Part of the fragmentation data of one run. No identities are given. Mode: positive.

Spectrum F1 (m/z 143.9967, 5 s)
> 84.937 2
> 84.960 100
> 97.008 9
> 102.948 9
> 102.970 16
> 120.023 23
> 120.981 5
> 121.966 3
> 122.019 26
> 125.964 2

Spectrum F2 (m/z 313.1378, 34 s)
> 55.055 14
> 70.066 27
> 84.081 19
> 95.060 17
> 101.060 23
> 110.071 20
> 120.082 16
> 136.988 14
> 140.071 14
> 182.049 25
> 212.093 25
> 313.139 100

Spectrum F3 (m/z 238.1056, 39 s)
> 58.066 10
> 72.081 8
> 84.081 5
> 138.054 5
> 149.059 5
> 192.067 6
> 203.908 5
> 234.175 4
> 238.105 100

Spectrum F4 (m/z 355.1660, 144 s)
> 55.924 5
> 84.081 6
> 86.096 5
> 92.880 5
> 101.060 5
> 102.897 5
> 110.071 7
> 129.104 5
> 130.086 6
> 183.047 5
> 255.113 10
> 259.156 5
> 355.165 100

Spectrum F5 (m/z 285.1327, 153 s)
> 70.065 12
> 84.081 8
> 114.055 9
> 114.066 15
> 117.848 7
> 263.021 6
> 278.017 6
> 285.130 100

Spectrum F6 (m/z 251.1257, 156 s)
> 52.978 2
> 150.019 2
> 251.125 100

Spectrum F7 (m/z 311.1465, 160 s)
> 70.066 8
> 84.081 18
> 126.892 8
> 169.221 9
> 311.147 100

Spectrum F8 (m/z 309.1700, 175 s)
> 71.957 4
> 78.095 4
> 101.060 5
> 249.766 5
> 309.167 100

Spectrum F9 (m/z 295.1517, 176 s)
> 120.081 10
> 216.797 8
> 290.932 7
> 295.151 100

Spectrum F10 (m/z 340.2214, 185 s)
> 59.060 4
> 86.097 7
> 182.049 6
> 208.029 9
> 253.188 8
> 310.211 6
> 340.220 100

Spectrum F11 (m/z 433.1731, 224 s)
> 407.294 4
> 433.173 100

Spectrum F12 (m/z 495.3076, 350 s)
> 104.107 31
> 184.073 31
> 261.768 6
> 495.307 100

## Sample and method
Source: Rattus
MS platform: Q Exactive
Preparation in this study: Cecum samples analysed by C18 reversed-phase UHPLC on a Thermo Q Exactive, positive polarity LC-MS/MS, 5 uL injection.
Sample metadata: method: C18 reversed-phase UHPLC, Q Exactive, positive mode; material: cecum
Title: SEED - Rat Cecum
Keywords: SEED, CMI, rat, cecum
